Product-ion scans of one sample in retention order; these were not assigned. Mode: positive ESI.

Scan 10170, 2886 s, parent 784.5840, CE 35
mz_values: [351.6934, 393.2641, 488.7777, 502.3290, 503.3967, 504.1976, 520.1004, 521.3168, 643.3638, 680.5718, 725.6019, 752.1922, 766.0058, 768.7233]
intensity_values: [6, 5, 10, 6, 30, 18, 6, 12, 100, 7, 5, 10, 23, 7]

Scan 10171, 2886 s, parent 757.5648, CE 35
mz_values: [476.7922, 478.3332, 479.5409, 493.9633, 496.2700, 497.3094, 500.3577, 501.2853, 502.4236, 574.6548, 725.4245, 729.1561, 739.5455, 740.5695]
intensity_values: [12, 76, 17, 14, 41, 22, 100, 15, 21, 16, 19, 12, 23, 13]

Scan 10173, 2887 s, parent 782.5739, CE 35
mz_values: [358.1738, 372.7849, 443.5106, 501.9226, 502.5379, 520.2719, 599.7354, 699.3022, 723.4751, 745.4606]
intensity_values: [4, 5, 17, 18, 100, 27, 7, 11, 11, 6]

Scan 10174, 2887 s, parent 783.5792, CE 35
mz_values: [502.3558, 503.4581, 520.4286, 521.3243, 585.1248, 600.3743, 641.9141]
intensity_values: [100, 6, 60, 7, 7, 7, 10]

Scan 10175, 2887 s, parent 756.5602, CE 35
mz_values: [431.1152, 433.1859, 441.3752, 478.3435, 496.3409, 500.4541, 531.4521, 548.1510, 573.5380, 605.6263, 712.3376, 721.0588, 737.0922, 738.6380]
intensity_values: [11, 16, 13, 50, 87, 100, 9, 11, 9, 21, 8, 9, 18, 12]

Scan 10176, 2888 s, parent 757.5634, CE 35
mz_values: [293.1864, 377.3845, 478.5201, 479.1429, 496.6524, 497.2858, 500.4811, 501.3919, 518.3061, 531.4126, 574.5869, 575.3619, 607.9221, 692.6016]
intensity_values: [11, 6, 48, 7, 26, 15, 100, 35, 47, 22, 10, 11, 10, 12]

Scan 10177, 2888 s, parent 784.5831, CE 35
mz_values: [387.3193, 478.2474, 500.3465, 502.3330, 503.3619, 504.2706, 521.1060, 522.2794, 556.0729, 574.4589, 643.3693, 655.3014, 762.6878, 763.9786]
intensity_values: [25, 5, 6, 13, 12, 14, 18, 15, 7, 5, 100, 14, 12, 12]

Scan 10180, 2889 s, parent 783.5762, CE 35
mz_values: [315.3624, 502.3292, 503.5909, 520.3280]
intensity_values: [8, 100, 13, 44]

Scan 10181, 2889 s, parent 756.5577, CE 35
mz_values: [477.9402, 494.0066, 496.0829, 500.3712, 544.9254, 556.3722, 574.1969, 575.7279, 615.4279, 713.7634, 720.6418, 737.5298, 739.5593, 740.6402]
intensity_values: [7, 35, 47, 100, 9, 14, 13, 7, 35, 15, 14, 5, 26, 42]

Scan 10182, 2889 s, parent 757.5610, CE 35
mz_values: [478.3932, 479.3802, 487.8785, 494.0751, 496.2933, 497.3290, 500.2902, 501.2888, 518.0562, 519.2661, 585.4371, 615.6974, 739.3655, 741.5283]
intensity_values: [36, 11, 8, 9, 50, 15, 100, 17, 14, 20, 11, 7, 14, 16]

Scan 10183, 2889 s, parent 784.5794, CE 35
mz_values: [300.2696, 478.5095, 500.3770, 503.3791, 519.6786, 521.3719, 522.5859, 618.4863, 643.5573, 738.2008, 748.2994, 762.5407, 766.3415, 766.9838]
intensity_values: [8, 8, 20, 11, 17, 14, 14, 17, 100, 11, 10, 12, 9, 12]

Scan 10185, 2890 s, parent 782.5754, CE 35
mz_values: [405.1327, 471.2103, 502.4502, 520.3467, 649.2150, 732.2580]
intensity_values: [8, 6, 100, 7, 8, 8]

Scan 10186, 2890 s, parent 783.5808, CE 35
mz_values: [478.4073, 500.2783, 502.3190, 503.1110, 520.3655, 521.4129, 540.2910, 599.6360, 600.2749, 638.5732, 691.4286, 765.5284, 766.5530]
intensity_values: [4, 4, 100, 9, 70, 13, 5, 10, 4, 6, 5, 4, 5]

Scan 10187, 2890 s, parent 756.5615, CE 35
mz_values: [367.3129, 419.3168, 469.9001, 478.3138, 481.3163, 496.4817, 500.1358, 502.6980, 518.4196, 548.4013, 616.4037, 734.4268, 736.9701, 738.4668]
intensity_values: [14, 10, 9, 39, 16, 41, 100, 5, 12, 36, 37, 15, 37, 26]

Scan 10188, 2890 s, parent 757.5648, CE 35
mz_values: [359.6616, 442.3495, 444.9538, 470.9035, 478.3937, 479.4941, 496.4072, 497.2589, 500.3986, 501.4620, 502.5741, 518.3711, 599.6068]
intensity_values: [6, 5, 4, 5, 39, 18, 100, 10, 90, 35, 9, 6, 8]

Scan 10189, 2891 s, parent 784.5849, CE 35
mz_values: [438.4777, 442.0386, 478.5485, 500.4882, 502.5724, 503.5667, 504.8832, 521.3584, 528.3938, 531.8966, 541.9107, 600.3644, 618.4673, 643.4335]
intensity_values: [9, 8, 30, 12, 17, 8, 17, 13, 16, 8, 16, 9, 10, 100]

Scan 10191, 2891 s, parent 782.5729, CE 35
mz_values: [435.0916, 500.7443, 502.3086, 520.5034, 599.5453, 610.5192, 670.9385]
intensity_values: [6, 8, 52, 100, 18, 4, 6]

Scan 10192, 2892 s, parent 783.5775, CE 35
mz_values: [443.4532, 487.3928, 500.6902, 502.3613, 503.5860, 520.3267, 599.5175, 640.5720, 662.4537, 728.5342]
intensity_values: [12, 8, 16, 100, 31, 60, 14, 6, 4, 10]

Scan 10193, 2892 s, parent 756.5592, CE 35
mz_values: [401.3370, 478.4866, 496.4342, 500.4628, 573.4302, 575.3769, 594.2510, 605.8049, 627.1495, 695.4872, 711.6652, 715.8610, 737.6528]
intensity_values: [23, 28, 64, 100, 39, 65, 9, 10, 26, 19, 5, 6, 15]

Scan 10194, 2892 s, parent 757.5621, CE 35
mz_values: [445.0478, 454.7913, 473.4785, 478.4717, 479.4146, 496.4073, 500.4210, 501.3639, 518.4902, 519.4518, 599.7167, 712.1419, 729.7357, 741.4088]
intensity_values: [6, 9, 7, 61, 32, 100, 91, 20, 9, 11, 10, 7, 9, 11]

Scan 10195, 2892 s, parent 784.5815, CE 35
mz_values: [253.2303, 386.9316, 477.9906, 500.1826, 502.9846, 503.6157, 504.3325, 521.2810, 609.0838, 643.5124, 644.1972, 706.4957, 741.3597, 763.6505]
intensity_values: [10, 9, 23, 21, 22, 9, 11, 28, 6, 100, 14, 14, 12, 7]

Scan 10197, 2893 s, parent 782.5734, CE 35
mz_values: [331.1498, 502.4081, 520.3464, 521.0797, 591.5238, 616.0355, 691.7479, 722.1145, 740.2108]
intensity_values: [5, 100, 48, 8, 6, 8, 12, 9, 10]

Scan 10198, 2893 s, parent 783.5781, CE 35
mz_values: [247.1639, 477.5468, 500.6017, 502.3831, 503.2200, 520.3657, 521.6621, 575.5976, 599.3029, 619.7386, 669.4330, 768.4974]
intensity_values: [13, 17, 19, 100, 34, 91, 6, 26, 5, 15, 19, 16]

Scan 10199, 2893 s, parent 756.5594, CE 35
mz_values: [337.3637, 471.1398, 478.4725, 496.3187, 500.5723, 518.1669, 573.7535, 615.8927, 708.7590, 711.0815, 712.6281, 729.7904]
intensity_values: [26, 6, 52, 100, 35, 17, 6, 29, 12, 41, 7, 6]

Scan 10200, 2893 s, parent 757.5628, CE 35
mz_values: [350.8524, 478.4281, 479.5584, 485.3441, 496.3028, 497.5673, 500.3282, 501.3931, 536.3533, 573.0836, 603.7549, 714.3783]
intensity_values: [4, 28, 4, 9, 100, 9, 56, 26, 10, 23, 10, 5]

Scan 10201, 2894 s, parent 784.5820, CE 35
mz_values: [319.3503, 367.7120, 500.5098, 501.8301, 502.5515, 503.4633, 504.5450, 507.3406, 520.7709, 521.4078, 643.4868, 730.4493, 741.3599, 766.7805]
intensity_values: [15, 15, 20, 17, 29, 75, 30, 19, 43, 15, 100, 15, 14, 14]

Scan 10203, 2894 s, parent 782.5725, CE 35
mz_values: [319.1864, 358.9731, 501.5049, 502.3981, 503.5856, 520.4929, 599.6619, 653.4070, 722.4686, 723.5862]
intensity_values: [4, 8, 24, 100, 8, 62, 14, 5, 29, 18]

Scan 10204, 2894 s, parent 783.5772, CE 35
mz_values: [361.1016, 446.2039, 500.3873, 502.3577, 503.4050, 520.3439, 521.4205, 530.6068, 585.5867, 600.1443, 681.0591, 724.1272]
intensity_values: [6, 5, 27, 100, 47, 96, 33, 11, 8, 16, 11, 5]

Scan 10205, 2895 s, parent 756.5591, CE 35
mz_values: [478.4938, 496.1660, 498.2096, 500.3292, 502.4492, 554.0743, 573.2935, 573.9128, 605.8422, 615.6497, 650.4003, 696.7843, 709.7296, 719.4260]
intensity_values: [100, 39, 10, 89, 10, 23, 23, 12, 7, 12, 7, 11, 20, 19]

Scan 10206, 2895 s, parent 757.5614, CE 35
mz_values: [441.3812, 469.2973, 478.3904, 496.3066, 500.3413, 501.4349, 518.3514, 573.3519, 574.3916, 576.4521, 584.2518]
intensity_values: [6, 7, 47, 66, 100, 24, 10, 6, 5, 7, 4]

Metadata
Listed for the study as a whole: Allium tuberosum, Allium fistulosum x Allium tuberosum, Allium fistulosum, blank sample
MS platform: LTQ-FT (Thermo Fisher Scientific)
Sample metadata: tissue: leaf; cultivar: Kinumidori; organism: Allium tuberosum
Study: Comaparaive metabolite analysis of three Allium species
